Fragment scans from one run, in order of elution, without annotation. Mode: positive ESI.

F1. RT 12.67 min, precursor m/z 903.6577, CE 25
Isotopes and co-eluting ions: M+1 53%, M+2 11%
Peak m/z	Rel. Int.
86.097	13
146.983	9
184.074	5
603.537	8
604.542	4
625.266	5
652.604	100
776.596	99
818.572	9
835.671	98
885.566	4

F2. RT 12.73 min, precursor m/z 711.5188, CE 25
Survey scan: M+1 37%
Peak m/z	Rel. Int.
643.528	100

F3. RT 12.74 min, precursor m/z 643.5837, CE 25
Peak m/z	Rel. Int.
160.875	75
160.891	41
303.231	36
337.276	65
341.307	60
359.257	100
363.289	30

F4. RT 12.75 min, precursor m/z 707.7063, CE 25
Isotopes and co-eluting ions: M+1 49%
Peak m/z	Rel. Int.
88.113	100
264.270	5

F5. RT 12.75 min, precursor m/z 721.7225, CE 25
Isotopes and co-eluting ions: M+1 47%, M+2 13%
Peak m/z	Rel. Int.
102.129	100
264.270	6

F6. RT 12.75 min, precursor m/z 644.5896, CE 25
Peak m/z	Rel. Int.
161.125	100
161.141	70
337.274	48
338.276	67
342.309	47
359.256	80
360.259	84

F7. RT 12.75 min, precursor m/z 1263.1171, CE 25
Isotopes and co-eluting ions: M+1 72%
Peak m/z	Rel. Int.
616.567	14
642.583	100
643.580	9
669.546	5

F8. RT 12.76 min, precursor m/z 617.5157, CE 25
Peak m/z	Rel. Int.
154.386	100

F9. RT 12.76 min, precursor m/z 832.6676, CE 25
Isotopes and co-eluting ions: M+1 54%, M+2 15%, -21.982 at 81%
Peak m/z	Rel. Int.
184.074	2
208.156	1
208.181	1
355.071	1
649.521	1
832.667	100

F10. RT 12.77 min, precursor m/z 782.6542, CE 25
Peak m/z	Rel. Int.
86.097	5
184.074	100
227.129	13
363.291	10
391.322	12
483.370	6
491.375	4
509.386	15
577.522	8
747.619	6

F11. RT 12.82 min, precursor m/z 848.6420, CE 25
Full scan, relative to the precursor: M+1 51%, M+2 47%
Peak m/z	Rel. Int.
102.129	1
120.967	2
164.009	3
184.075	2
212.150	1
549.491	1
575.505	1
577.526	1
597.490	1
685.615	1
707.594	6
780.549	1
805.571	2
848.641	100

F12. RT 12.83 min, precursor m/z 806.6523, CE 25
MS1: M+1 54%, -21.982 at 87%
Peak m/z	Rel. Int.
184.074	8
806.651	100

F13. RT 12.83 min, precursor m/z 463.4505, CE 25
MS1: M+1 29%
Peak m/z	Rel. Int.
115.858	1
115.868	1
407.386	1
463.450	100

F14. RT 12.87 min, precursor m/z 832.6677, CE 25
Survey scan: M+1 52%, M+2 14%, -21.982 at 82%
Peak m/z	Rel. Int.
184.074	3
208.156	1
355.073	1
832.667	100

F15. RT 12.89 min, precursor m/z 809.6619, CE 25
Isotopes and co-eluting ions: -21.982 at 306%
Peak m/z	Rel. Int.
86.097	2
89.960	3
89.967	1
146.983	2
184.074	5
185.078	1
235.130	1
418.343	1
529.390	1
553.391	1
626.590	12
750.582	11
809.658	100

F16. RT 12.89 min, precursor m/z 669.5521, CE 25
Peak m/z	Rel. Int.
668.599	1
669.607	100
669.805	1
669.864	1

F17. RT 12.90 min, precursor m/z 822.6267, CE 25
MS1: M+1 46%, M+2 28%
Peak m/z	Rel. Int.
120.967	1
164.009	2
184.074	3
659.603	1
681.585	2
763.573	1
779.562	1
822.625	100

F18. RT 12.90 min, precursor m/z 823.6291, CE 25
Peak m/z	Rel. Int.
86.097	14
146.982	10
640.603	100
764.596	89

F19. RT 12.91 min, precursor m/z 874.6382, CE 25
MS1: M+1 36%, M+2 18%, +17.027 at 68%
Peak m/z	Rel. Int.
806.651	100
828.627	5

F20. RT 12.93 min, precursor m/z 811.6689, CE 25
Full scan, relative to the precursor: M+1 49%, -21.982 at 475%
Peak m/z	Rel. Int.
86.097	17
146.982	22
184.074	41
185.078	5
264.270	5
606.621	5
628.603	83
752.595	100
811.668	59

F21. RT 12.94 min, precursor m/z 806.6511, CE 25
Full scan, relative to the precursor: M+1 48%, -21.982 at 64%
Peak m/z	Rel. Int.
184.074	5
806.650	100

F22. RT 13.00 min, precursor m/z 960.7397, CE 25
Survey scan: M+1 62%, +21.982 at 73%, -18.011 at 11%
Peak m/z	Rel. Int.
250.253	5
252.269	8
264.269	100
282.280	12
600.610	13
618.621	39
640.603	9
641.606	22
764.592	7
765.599	28
823.664	5
824.672	25
942.730	9

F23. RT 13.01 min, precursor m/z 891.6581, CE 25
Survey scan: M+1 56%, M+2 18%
Peak m/z	Rel. Int.
86.097	14
146.982	8
640.603	92
764.596	100
823.669	96

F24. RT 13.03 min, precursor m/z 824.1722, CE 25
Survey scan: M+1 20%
Peak m/z	Rel. Int.
86.097	15
146.982	12
640.603	100
764.596	83

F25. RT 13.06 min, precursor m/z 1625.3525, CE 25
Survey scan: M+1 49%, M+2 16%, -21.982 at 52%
Peak m/z	Rel. Int.
86.097	15
146.982	6
198.090	4
640.603	74
641.607	14
764.596	90
765.600	20
823.669	100
824.673	22

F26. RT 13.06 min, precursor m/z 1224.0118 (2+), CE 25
Peak m/z	Rel. Int.
86.097	9
640.603	44
641.607	8
764.596	77
765.599	16
823.669	100
824.673	22
1624.349	4

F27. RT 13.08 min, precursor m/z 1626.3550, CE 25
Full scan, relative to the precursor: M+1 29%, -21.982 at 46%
Peak m/z	Rel. Int.
86.097	26
104.108	5
146.983	11
198.089	6
640.603	79
641.607	63
642.609	8
764.596	90
765.599	84
766.602	13
823.670	94
824.673	100
825.677	16

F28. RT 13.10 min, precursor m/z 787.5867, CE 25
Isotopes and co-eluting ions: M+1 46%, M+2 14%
Peak m/z	Rel. Int.
184.074	100
787.589	25

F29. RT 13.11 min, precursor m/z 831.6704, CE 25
Peak m/z	Rel. Int.
184.074	39
195.100	4
489.357	5
515.372	7
599.500	4
771.614	100
831.674	65

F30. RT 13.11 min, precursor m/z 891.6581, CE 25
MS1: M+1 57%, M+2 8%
Peak m/z	Rel. Int.
86.097	13
146.982	7
640.603	91
764.596	100
823.669	97

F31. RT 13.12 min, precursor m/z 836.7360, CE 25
Peak m/z	Rel. Int.
167.056	24
239.096	40
240.096	19
241.093	26
287.008	17
299.063	43
300.063	30
301.061	51
355.071	50
356.072	50
357.069	100
358.070	38
359.068	25
361.028	23

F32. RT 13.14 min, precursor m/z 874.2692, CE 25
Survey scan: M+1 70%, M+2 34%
Peak m/z	Rel. Int.
86.098	83
291.684	72
562.911	89
764.586	100

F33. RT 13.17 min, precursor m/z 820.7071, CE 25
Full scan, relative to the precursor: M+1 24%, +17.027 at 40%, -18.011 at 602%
Peak m/z	Rel. Int.
184.074	100
301.060	20
457.824	17
662.468	31

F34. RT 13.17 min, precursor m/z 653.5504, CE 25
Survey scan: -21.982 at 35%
Peak m/z	Rel. Int.
145.121	1
339.291	2
340.293	1
354.311	1
506.769	1
618.559	1
653.551	100

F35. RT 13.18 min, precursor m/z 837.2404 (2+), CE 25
Peak m/z	Rel. Int.
88.113	77
167.056	19
239.096	29
240.097	23
241.093	27
299.063	33
300.063	30
301.061	52
302.061	25
355.071	43
356.072	58
357.069	100
358.070	73
359.069	35

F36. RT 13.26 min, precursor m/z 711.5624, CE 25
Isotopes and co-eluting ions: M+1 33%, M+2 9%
Peak m/z	Rel. Int.
79.060	3
79.065	2
86.088	1
95.086	2
303.796	1
350.979	1
407.317	5
409.333	4
429.301	6
431.316	3
601.522	5
623.503	7
643.530	4
711.557	100

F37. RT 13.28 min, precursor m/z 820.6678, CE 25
Peak m/z	Rel. Int.
184.075	3
185.078	1
205.157	1
205.180	1
820.667	100

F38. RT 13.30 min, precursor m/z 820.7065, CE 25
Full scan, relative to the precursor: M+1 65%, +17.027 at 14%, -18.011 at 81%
Peak m/z	Rel. Int.
184.074	100
205.158	26
205.179	28
225.770	14
427.678	16
553.483	14

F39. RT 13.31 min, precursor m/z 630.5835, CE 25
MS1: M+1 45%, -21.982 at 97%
Peak m/z	Rel. Int.
157.638	1
630.582	100

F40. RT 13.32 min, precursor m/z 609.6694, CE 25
Peak m/z	Rel. Int.
102.129	46
238.254	9
239.257	8
250.254	100
251.257	76
264.270	39
265.273	34
268.264	13
269.268	11
282.280	6
283.283	5
341.213	5
573.582	10
591.593	32

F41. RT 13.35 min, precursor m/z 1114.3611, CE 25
Peak m/z	Rel. Int.
91.058	16
167.056	11
223.065	6
225.044	10
239.096	15
285.011	23
299.063	46
355.071	100
359.030	50
371.103	14
373.082	9
415.039	9
429.091	28
445.121	5

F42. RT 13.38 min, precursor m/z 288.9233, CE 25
Peak m/z	Rel. Int.
90.978	100
220.936	58

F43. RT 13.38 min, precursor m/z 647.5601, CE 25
Peak m/z	Rel. Int.
147.117	12
161.857	11
161.874	6
189.165	9
291.115	12
347.178	42
385.231	14
403.241	8
441.293	100
591.399	28

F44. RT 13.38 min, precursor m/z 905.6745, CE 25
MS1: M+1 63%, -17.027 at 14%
Peak m/z	Rel. Int.
86.097	13
146.982	7
654.619	89
778.612	99
837.686	100

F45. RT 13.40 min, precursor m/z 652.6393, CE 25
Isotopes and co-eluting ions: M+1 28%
Peak m/z	Rel. Int.
89.061	7
95.086	5
147.025	5
184.074	9
236.238	11
238.254	9
250.254	100
264.270	15
268.264	16
282.280	6
306.326	5
572.581	12
590.591	58
634.623	6

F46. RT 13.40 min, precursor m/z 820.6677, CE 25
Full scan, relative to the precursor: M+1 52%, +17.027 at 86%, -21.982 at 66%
Peak m/z	Rel. Int.
184.074	2
205.156	1
205.181	1
820.666	100

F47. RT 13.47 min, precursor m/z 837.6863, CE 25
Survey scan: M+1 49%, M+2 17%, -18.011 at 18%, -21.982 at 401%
Peak m/z	Rel. Int.
86.097	15
146.982	10
654.619	100
778.612	94
837.683	57

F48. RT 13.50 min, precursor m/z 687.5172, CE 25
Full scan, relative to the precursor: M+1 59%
Peak m/z	Rel. Int.
90.978	6
619.530	100

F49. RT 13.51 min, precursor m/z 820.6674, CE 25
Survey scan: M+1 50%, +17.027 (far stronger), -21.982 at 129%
Peak m/z	Rel. Int.
86.098	1
184.074	15
185.077	5
186.079	4
187.082	1
205.158	1
205.180	1
218.804	1
235.286	1
662.469	1
774.596	1
820.667	100

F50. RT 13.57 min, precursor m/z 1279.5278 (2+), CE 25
Peak m/z	Rel. Int.
86.097	10
654.619	40
655.623	9
778.612	71
779.615	16
837.686	100
838.689	23
1652.384	4

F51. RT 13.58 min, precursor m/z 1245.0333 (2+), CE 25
Peak m/z	Rel. Int.
86.097	10
654.619	48
655.623	8
778.612	79
779.615	16
837.685	100
838.689	22

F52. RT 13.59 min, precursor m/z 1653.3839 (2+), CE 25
Peak m/z	Rel. Int.
86.097	10
654.619	36
655.622	8
778.611	72
779.615	18
837.685	100
838.688	29
1653.385	5

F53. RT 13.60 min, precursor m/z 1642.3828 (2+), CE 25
Peak m/z	Rel. Int.
86.097	11
104.108	8
184.074	100
198.090	11
654.619	13
778.612	25
779.616	9
815.704	11
826.689	7
827.186	6
837.686	37
838.688	12
1234.045	7
1234.537	8

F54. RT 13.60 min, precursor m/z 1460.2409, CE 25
Peak m/z	Rel. Int.
86.097	12
146.983	5
654.619	76
778.612	100
837.686	98

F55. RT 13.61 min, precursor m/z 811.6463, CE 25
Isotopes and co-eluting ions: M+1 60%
Peak m/z	Rel. Int.
184.074	24
185.078	2
202.901	1
235.131	6
264.270	2
529.389	7
555.404	6
577.523	2
599.503	2
631.626	1
811.646	100

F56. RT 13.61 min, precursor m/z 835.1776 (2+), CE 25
Peak m/z	Rel. Int.
86.097	21
184.074	46
392.391	12
518.863	19
614.626	38
615.631	9
632.637	37
633.641	10
794.577	9
805.141	26
805.641	29
835.178	100
977.645	56
978.646	18

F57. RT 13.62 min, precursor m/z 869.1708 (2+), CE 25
Peak m/z	Rel. Int.
86.097	14
104.108	15
529.855	11
556.344	16
654.620	41
655.622	16
778.612	53
779.615	20
816.132	9
816.629	10
837.685	47
838.688	17
899.656	100
900.660	32

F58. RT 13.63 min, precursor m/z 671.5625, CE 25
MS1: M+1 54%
Peak m/z	Rel. Int.
167.882	1
167.899	1
339.290	1
361.274	1
367.323	1
389.300	1
607.617	1
671.558	100

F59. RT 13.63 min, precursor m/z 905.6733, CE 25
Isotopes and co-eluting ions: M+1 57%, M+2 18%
Peak m/z	Rel. Int.
86.097	13
146.983	8
654.619	90
778.612	100
837.686	93

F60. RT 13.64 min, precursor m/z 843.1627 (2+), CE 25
Peak m/z	Rel. Int.
86.097	10
104.108	19
184.074	100
185.078	10
517.844	23
518.342	11
526.346	12
526.848	43
527.349	18
614.628	15
632.633	15
783.638	10
843.164	52
993.624	16

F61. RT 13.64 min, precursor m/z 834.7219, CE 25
Peak m/z	Rel. Int.
86.097	16
184.074	100
207.999	10
239.095	21
299.064	22
301.060	13
355.071	36
356.072	17
357.069	28
518.862	11
614.627	20
632.641	17
651.529	10
805.144	15

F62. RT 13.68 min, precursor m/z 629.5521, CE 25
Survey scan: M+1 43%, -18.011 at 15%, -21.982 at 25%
Peak m/z	Rel. Int.
81.070	1
83.086	1
95.086	1
226.114	1
313.274	1
314.278	1
356.072	1
356.287	1
384.319	1
576.506	1
594.518	1
629.549	100

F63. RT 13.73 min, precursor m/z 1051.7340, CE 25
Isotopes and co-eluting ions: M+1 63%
Peak m/z	Rel. Int.
181.048	100
195.100	36
211.095	39
253.069	38
265.142	85
309.132	56
349.236	35
375.214	32
377.231	53
393.229	60
421.215	33
435.238	35
519.331	46
547.324	49

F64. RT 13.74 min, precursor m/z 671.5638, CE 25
Peak m/z	Rel. Int.
167.897	100

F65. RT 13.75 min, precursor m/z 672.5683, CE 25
Peak m/z	Rel. Int.
168.148	100

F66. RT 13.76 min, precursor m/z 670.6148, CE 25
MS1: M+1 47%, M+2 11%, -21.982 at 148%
Peak m/z	Rel. Int.
167.645	1
670.613	100

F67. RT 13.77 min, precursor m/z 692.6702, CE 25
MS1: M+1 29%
Peak m/z	Rel. Int.
252.270	9
264.270	100
282.280	15
337.275	25
339.290	4
395.354	26
612.611	10
630.622	43
657.585	20

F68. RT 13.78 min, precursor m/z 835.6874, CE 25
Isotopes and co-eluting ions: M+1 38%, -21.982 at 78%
Peak m/z	Rel. Int.
92.859	1
184.074	8
185.077	1
208.913	1
239.098	1
299.065	2
300.063	1
355.072	2
356.072	2
357.069	2
652.609	2
767.541	2
776.605	1
835.686	100

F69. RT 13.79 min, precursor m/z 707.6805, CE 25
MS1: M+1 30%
Peak m/z	Rel. Int.
196.863	4
252.270	11
264.240	9
264.269	100
282.280	11
295.798	5
542.237	5
612.604	10
630.622	37

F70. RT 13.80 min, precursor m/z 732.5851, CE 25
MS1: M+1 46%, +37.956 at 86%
Peak m/z	Rel. Int.
184.074	9
411.349	5
430.337	79
448.348	100
471.365	8
490.393	7
672.619	4
732.581	29

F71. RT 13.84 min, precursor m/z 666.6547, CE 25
Peak m/z	Rel. Int.
81.071	4
95.086	6
252.270	8
264.270	100
282.281	14
337.275	45
369.338	52
586.595	8
604.606	41
631.569	32

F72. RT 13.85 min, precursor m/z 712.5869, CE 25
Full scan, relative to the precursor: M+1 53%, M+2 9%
Peak m/z	Rel. Int.
644.599	100

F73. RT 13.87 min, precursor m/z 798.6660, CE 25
Peak m/z	Rel. Int.
95.086	25
184.074	100
218.870	22
264.270	62
452.380	32
645.600	91

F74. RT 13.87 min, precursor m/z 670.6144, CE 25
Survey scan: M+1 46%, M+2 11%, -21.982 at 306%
Peak m/z	Rel. Int.
167.646	1
670.614	100

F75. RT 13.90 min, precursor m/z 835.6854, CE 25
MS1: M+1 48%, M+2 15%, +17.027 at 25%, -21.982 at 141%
Peak m/z	Rel. Int.
92.859	1
184.074	1
208.911	1
835.686	100

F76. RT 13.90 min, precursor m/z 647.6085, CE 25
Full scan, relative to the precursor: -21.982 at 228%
Peak m/z	Rel. Int.
147.117	1
161.859	1
161.894	1
161.911	1
264.270	1
291.116	1
347.179	2
385.229	1
441.293	4
591.397	1
647.606	100

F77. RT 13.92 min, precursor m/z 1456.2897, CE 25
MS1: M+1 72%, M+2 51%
Peak m/z	Rel. Int.
834.683	100

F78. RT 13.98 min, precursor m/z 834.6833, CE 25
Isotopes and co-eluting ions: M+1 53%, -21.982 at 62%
Peak m/z	Rel. Int.
184.075	1
834.682	100

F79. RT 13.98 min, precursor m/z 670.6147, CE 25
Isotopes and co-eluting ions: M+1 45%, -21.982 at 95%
Peak m/z	Rel. Int.
606.617	1
670.613	100

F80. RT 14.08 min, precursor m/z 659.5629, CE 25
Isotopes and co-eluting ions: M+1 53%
Peak m/z	Rel. Int.
89.061	1
133.086	1
164.883	1
229.882	1
304.262	1
339.292	1
355.323	1
361.273	1
641.666	1
659.560	100

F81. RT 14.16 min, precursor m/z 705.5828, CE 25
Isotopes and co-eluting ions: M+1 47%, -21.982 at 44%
Peak m/z	Rel. Int.
78.396	3
176.387	1
301.551	1
465.317	1
633.816	1
705.583	100

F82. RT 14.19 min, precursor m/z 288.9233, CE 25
Peak m/z	Rel. Int.
90.978	100
220.936	54

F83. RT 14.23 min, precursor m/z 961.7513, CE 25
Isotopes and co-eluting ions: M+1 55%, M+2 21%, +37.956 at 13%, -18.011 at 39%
Peak m/z	Rel. Int.
102.128	1
106.858	3
106.867	1
164.921	14
385.237	16
577.525	1
679.493	7
705.510	7
819.621	1
878.530	1
893.548	1
903.585	1
961.750	100

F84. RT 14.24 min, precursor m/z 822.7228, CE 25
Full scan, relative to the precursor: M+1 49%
Peak m/z	Rel. Int.
110.929	35
184.074	100
327.161	40
334.955	36
549.487	60
732.361	40

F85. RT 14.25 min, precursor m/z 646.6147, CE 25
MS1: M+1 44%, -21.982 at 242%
Peak m/z	Rel. Int.
264.270	1
646.614	100

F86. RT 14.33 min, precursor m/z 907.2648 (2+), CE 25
Peak m/z	Rel. Int.
167.056	27
221.086	19
225.044	24
239.096	67
299.063	70
300.064	19
355.071	100
356.072	52
359.030	76
360.031	40
429.091	84
430.092	75
577.518	40
605.560	25

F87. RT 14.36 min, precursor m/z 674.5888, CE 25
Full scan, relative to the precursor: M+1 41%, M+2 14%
Peak m/z	Rel. Int.
88.113	9
197.210	3
332.254	3
440.201	4
674.582	100

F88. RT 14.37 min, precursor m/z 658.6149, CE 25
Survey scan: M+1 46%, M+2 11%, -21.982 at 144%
Peak m/z	Rel. Int.
658.353	1
658.405	1
658.614	100
658.876	1

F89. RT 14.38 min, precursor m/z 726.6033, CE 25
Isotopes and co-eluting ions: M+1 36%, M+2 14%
Peak m/z	Rel. Int.
88.113	5
658.615	100

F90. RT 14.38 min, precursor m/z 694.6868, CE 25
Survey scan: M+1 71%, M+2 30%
Peak m/z	Rel. Int.
89.905	55
120.959	59
141.110	59
168.113	48
239.187	55
264.269	100
283.913	67
338.800	55
395.800	56
419.113	59
676.657	85

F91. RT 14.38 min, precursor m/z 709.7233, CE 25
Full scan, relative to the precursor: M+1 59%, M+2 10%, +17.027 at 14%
Peak m/z	Rel. Int.
88.113	6
229.882	6
250.255	9
252.271	8
264.270	100
264.302	6
282.281	16
496.272	13
551.333	6
552.333	17
600.611	13
608.398	14
618.619	46
664.458	15

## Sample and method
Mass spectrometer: Thermo Q Exactive Plus Orbitrap
Run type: pooled QC
Method: positive mode, reversed phase C18
Run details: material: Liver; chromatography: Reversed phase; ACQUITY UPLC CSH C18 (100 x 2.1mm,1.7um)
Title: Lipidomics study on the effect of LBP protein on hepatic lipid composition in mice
